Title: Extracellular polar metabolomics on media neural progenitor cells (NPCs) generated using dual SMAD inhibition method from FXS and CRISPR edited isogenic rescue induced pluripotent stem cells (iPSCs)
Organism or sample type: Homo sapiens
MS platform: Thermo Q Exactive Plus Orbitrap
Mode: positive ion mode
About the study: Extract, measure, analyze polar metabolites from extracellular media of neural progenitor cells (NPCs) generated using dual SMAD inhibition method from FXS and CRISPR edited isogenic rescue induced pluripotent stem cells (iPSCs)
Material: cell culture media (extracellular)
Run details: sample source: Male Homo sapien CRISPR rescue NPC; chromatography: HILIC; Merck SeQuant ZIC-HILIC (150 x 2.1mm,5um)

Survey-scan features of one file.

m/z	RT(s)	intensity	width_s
140.118	462	3.8e6	31
127.087	462	2.1e6	7
195.113	462	2.0e6	28
213.123	462	1.8e6	23
126.103	462	1.8e6	16
212.139	462	1.4e6	26
231.134	462	1.4e6	28
230.150	462	1.1e6	33
121.069	462	1.1e6	6
177.102	462	9.9e5	28
250.093	462	8.9e5	30
277.061	462	8.4e5	9
151.086	462	6.8e5	11
95.061	463	1.7e6	10
141.102	463	1.4e6	40
83.061	463	1.2e6	7
87.092	465	2.1e6	10
217.061	465	1.9e6	9
125.071	465	1.3e6	40
93.045	465	1.1e6	4
120.066	466	3.8e7	13
105.102	466	1.0e7	13
102.055	466	9.3e6	11
74.061	466	9.2e6	10
195.080	466	9.9e5	10
384.089	466	6.2e5	11
106.086	468	2.7e6	9
318.129	468	2.6e6	16
156.069	468	1.1e6	7
81.045	469	5.7e5	23
83.061	470	3.7e6	20
95.061	470	3.3e6	17
93.045	470	2.3e6	14
212.103	470	7.1e5	11
82.053	470	5.5e5	13
156.077	472	2.2e8	16
110.071	472	6.7e7	16
136.062	472	4.7e6	38
157.074	472	2.4e6	16
72.081	472	2.3e6	13
112.087	472	1.7e6	10
111.068	472	8.3e5	14
105.102	473	1.1e7	9
88.076	473	1.1e7	26
106.086	473	3.2e6	10
124.087	473	2.1e6	7
70.066	473	5.6e5	40
111.055	475	1.1e7	13
178.058	475	6.1e6	11
104.118	475	5.2e6	25
123.055	475	3.4e6	10
87.092	475	2.8e6	51
126.103	475	1.6e6	7
156.085	475	1.0e6	13
154.097	475	7.7e5	18
198.087	475	7.3e5	16
202.107	475	5.7e5	20
250.051	476	5.2e6	26
102.055	476	3.0e6	9
113.107	476	3.0e6	13
220.108	476	2.8e6	14
156.042	476	2.1e6	21
202.097	476	1.8e6	13
166.097	476	1.4e6	16
238.118	476	1.4e6	13
190.097	476	8.1e5	16
274.139	476	7.5e5	16
148.087	476	5.8e5	9
132.077	477	1.1e7	13
104.071	477	1.3e6	17
144.113	477	6.9e5	31
165.051	477	5.4e5	20
220.557	477	5.4e5	10
284.079	477	5.2e5	13
90.055	479	6.9e6	10
203.052	479	2.7e6	13
258.110	479	1.4e6	11
391.101	479	7.9e5	24
290.075	479	6.2e5	9
106.106	479	5.7e5	31
234.077	480	9.0e6	14
291.118	480	2.4e6	21
124.087	480	1.7e6	6
261.087	480	1.7e6	11
126.103	480	1.5e6	14
200.044	480	1.0e6	10
281.029	480	8.1e5	14
273.108	480	7.7e5	37
144.065	480	5.2e5	43
309.129	482	3.4e7	13
74.097	482	5.2e6	7
140.068	482	1.8e6	21
131.118	483	6.1e6	7
129.066	483	4.7e6	10
86.060	483	9.6e5	7
180.086	483	5.6e5	30
84.045	485	4.9e7	6
331.110	485	1.5e7	11
169.058	485	1.4e7	23
151.048	485	3.1e6	23
152.032	485	1.8e6	21
162.076	485	1.0e6	35
347.084	485	7.1e5	11
542.199	485	7.0e5	10
189.087	485	5.7e5	13
153.066	487	1.4e6	24
185.032	487	1.0e6	17
101.071	489	7.6e6	6
74.097	489	4.7e6	7
147.069	489	2.2e6	16
84.045	490	1.0e8	6
113.107	490	4.2e6	16
80.050	490	9.9e5	17
331.092	490	6.7e5	16
130.050	492	4.4e8	16
131.118	492	1.1e7	10
171.076	492	1.0e7	16
101.071	492	9.5e6	11
128.071	492	1.4e6	20
315.114	492	9.8e5	16
236.139	492	8.9e5	16
191.040	492	6.9e5	28
112.039	492	6.0e5	13
140.070	492	5.5e5	16
147.076	493	4.3e8	16
84.045	493	1.0e8	16
148.079	493	2.5e7	16
131.053	493	2.5e7	16
129.066	493	1.1e7	17
86.060	493	4.1e6	21
146.081	493	3.0e6	13
102.055	493	2.2e6	16
218.128	493	1.3e6	16
180.113	493	1.0e6	17
103.087	493	8.4e5	23
295.176	493	7.9e5	13
313.186	493	7.1e5	8
240.134	493	6.7e5	13
253.165	493	6.1e5	8
252.134	493	6.0e5	14
173.092	493	5.9e5	13
148.073	494	3.5e6	14
85.029	494	1.1e6	17
79.042	494	5.9e5	17
147.094	496	7.8e5	10
130.065	496	7.8e5	10
110.060	496	6.6e5	47
130.098	496	5.6e5	10
102.075	496	5.5e5	13
87.056	497	8.1e5	16
133.061	499	4.8e6	14
130.034	499	6.6e5	8
130.063	499	5.7e5	7
83.061	500	2.0e6	10
194.129	500	1.8e6	18
255.097	500	1.3e6	17
239.102	500	9.8e5	7
365.105	502	1.7e7	14
576.192	502	1.4e6	14
211.107	502	1.1e6	34
381.079	502	8.4e5	13
146.165	502	6.1e5	183
74.097	503	6.2e6	14
280.186	503	7.8e5	64
168.069	504	9.9e5	19
193.097	506	9.1e5	41
105.102	509	1.1e7	20
179.126	512	7.0e5	52
88.076	513	1.2e7	23
106.050	513	3.5e6	6
237.087	513	5.4e5	39
105.102	517	1.3e7	16
72.081	517	2.0e6	90
127.087	517	1.3e6	29
114.103	517	1.1e6	92
88.040	517	5.8e5	24
84.045	519	5.6e6	10
114.066	519	5.5e5	83
148.060	520	1.5e7	11
102.055	520	1.2e6	13
95.061	520	1.1e6	120
88.076	522	1.3e7	30
74.097	522	6.8e6	16
138.102	522	2.9e6	100
128.118	522	6.8e5	123
124.087	523	1.9e6	123
88.076	524	1.3e7	7
86.097	524	6.4e5	106
125.071	527	1.4e6	79
134.045	530	1.6e6	13
184.073	530	7.6e5	20
178.008	530	5.8e5	13
126.055	532	9.1e5	57
127.087	539	8.0e5	10
146.027	539	5.5e5	16
192.032	542	9.4e5	17
136.062	543	4.7e6	102
113.107	545	3.6e6	96
105.102	549	1.3e7	24
203.175	552	1.3e6	95
126.103	552	1.2e6	19
115.087	552	1.2e6	85
127.087	555	8.2e5	16
104.071	556	9.7e5	59
105.102	557	1.4e7	17
241.031	557	7.4e6	13
263.013	557	1.8e6	12
119.090	565	1.0e6	103
331.147	565	7.5e5	13
104.107	566	1.9e6	40
309.165	566	1.0e6	13
127.087	566	7.1e5	7
126.103	569	1.3e6	23
141.102	570	7.4e5	79
123.055	572	4.6e6	125
105.102	575	1.4e7	9
88.076	575	1.4e7	39
127.087	575	7.7e5	190
70.066	576	5.8e5	85
104.107	579	1.8e7	6
74.097	579	6.5e6	6
104.107	585	8.8e7	6
74.097	585	7.2e6	27
125.071	585	1.3e6	6
114.092	585	1.2e6	26
88.076	588	1.4e7	14
106.106	588	7.7e5	132
89.079	592	6.5e5	65
104.107	593	2.6e8	16
105.110	593	1.5e7	20
144.048	593	2.4e6	9
104.104	598	1.8e6	14
104.111	598	1.6e6	19
139.018	598	6.9e5	155
104.113	598	5.9e5	17
104.097	598	5.9e5	10
337.171	599	1.9e7	13
86.097	602	5.7e5	59
309.165	603	2.2e6	13
291.155	603	6.2e5	14
104.107	605	1.6e8	6
81.045	605	7.4e5	13
125.071	608	1.1e6	11
70.066	609	6.2e5	33
265.111	611	5.2e7	32
122.071	611	1.9e7	32
144.048	611	8.2e6	32
74.097	611	7.0e6	26
124.087	611	1.6e6	9
130.097	611	1.0e6	20
112.087	612	2.8e6	9
139.098	612	7.5e5	32
427.094	613	6.4e5	14
266.109	613	5.6e5	30
81.045	616	7.5e5	14
124.087	618	1.5e6	7
123.055	619	4.8e6	14
136.062	619	4.4e6	16
114.066	621	7.4e5	6
442.146	621	6.2e5	13
140.082	623	2.2e6	37
126.103	623	5.6e5	10
104.107	625	1.5e7	14
81.045	625	5.4e5	6
105.102	626	1.3e7	24
104.118	628	2.0e6	46
104.071	629	8.2e5	9
126.103	632	6.5e5	10
124.087	634	1.5e6	29
105.102	635	1.3e7	9
74.097	635	6.5e6	7
119.090	635	7.2e5	6
203.150	636	8.2e5	19
74.097	639	7.0e6	13
88.076	641	1.3e7	13
105.102	641	1.3e7	9
115.087	641	6.5e5	94
126.103	641	6.1e5	24
136.062	645	5.0e6	27
239.106	651	5.8e5	63
168.069	651	5.8e5	22
214.091	652	5.5e5	19
123.055	654	6.3e6	166
119.090	654	7.7e5	26
136.062	658	5.2e6	32
74.097	659	6.9e6	19
104.071	659	9.1e5	53
125.071	661	1.1e6	137
88.076	664	1.3e7	7
105.102	664	1.3e7	7
74.097	670	6.3e6	6
126.103	670	5.9e5	17
89.079	674	6.0e5	85
141.102	675	6.5e5	228
88.076	680	1.4e7	17
105.102	680	1.4e7	16
70.066	680	5.7e5	48
74.097	681	7.0e6	19
139.018	687	6.8e5	43
126.055	693	8.6e5	197
105.102	698	1.3e7	42
136.062	698	4.9e6	67
90.092	698	1.1e6	74
74.097	709	6.4e6	10
87.092	714	1.4e6	62
104.071	724	8.1e5	43
74.097	726	6.5e6	7
74.097	729	6.9e6	9
139.018	733	6.6e5	49
105.102	739	1.1e7	6
74.097	743	6.7e6	13
84.081	743	5.1e6	7
233.149	745	1.5e6	19
104.071	745	7.8e5	6
251.160	746	1.6e7	20
84.081	749	9.5e6	12
131.118	749	1.4e6	163
191.076	749	6.1e5	25
87.092	750	1.6e6	33
191.102	750	1.2e6	20
95.061	750	7.2e5	29
147.113	752	2.7e7	19
130.086	752	1.8e7	19
148.116	752	1.9e6	19
129.102	752	1.5e6	23
115.123	752	5.9e5	98
72.081	753	1.5e6	126
105.102	755	1.1e7	16
268.186	755	5.2e5	33
104.118	756	2.5e6	116
128.071	759	9.0e5	24
90.092	761	9.3e5	19
139.018	761	5.7e5	16
87.092	765	1.5e6	19
125.071	765	9.6e5	14
130.159	765	7.0e5	179
127.087	765	6.4e5	23
88.076	766	1.2e7	10
105.102	766	1.1e7	35
136.062	766	4.6e6	26
95.061	768	6.6e5	16
88.076	769	1.1e7	7
131.118	774	1.2e6	10
125.071	774	8.2e5	10
70.066	774	7.0e5	13
112.087	775	1.5e6	7
130.097	776	2.0e6	12
90.092	778	8.3e5	6
175.110	778	8.2e5	16
386.206	781	1.4e6	20
125.071	781	9.5e5	10
95.061	781	7.0e5	16
175.119	782	1.3e8	24
136.062	782	4.6e6	30
219.108	782	2.7e6	19
158.092	782	1.7e6	17
116.071	782	1.3e6	27
349.230	782	1.1e6	14
74.097	784	8.0e6	33
176.116	784	1.9e6	26
197.101	784	1.4e6	26
371.212	784	8.7e5	19
104.071	784	6.9e5	23
126.055	784	6.7e5	221
115.123	785	6.5e5	26
175.112	785	6.5e5	14
88.076	788	1.0e7	6
72.081	789	1.5e6	16
123.055	791	5.2e6	6
125.071	791	8.4e5	6
130.097	792	2.0e6	16
70.066	792	6.6e5	10
74.097	801	7.4e6	10
104.071	801	7.2e5	10
88.076	802	1.1e7	17
105.102	802	1.1e7	16
70.066	802	6.1e5	90
112.087	804	4.0e6	40
87.092	808	1.5e6	35
95.061	808	7.8e5	22
105.102	812	1.1e7	10
74.097	812	7.5e6	4
72.081	812	1.6e6	27
90.092	812	1.4e6	67
125.071	812	9.8e5	55
104.071	812	7.8e5	13
95.061	814	7.5e5	23
105.102	820	1.1e7	14
104.071	820	7.6e5	12
112.087	824	2.0e6	13
88.076	825	1.2e7	19
74.097	825	7.6e6	17
136.062	830	4.6e6	29
127.087	830	6.1e5	40
88.076	833	1.1e7	13
104.071	833	7.4e5	7
104.071	838	7.7e5	22
105.102	840	1.0e7	20
88.076	846	1.1e7	6
74.097	846	7.3e6	9
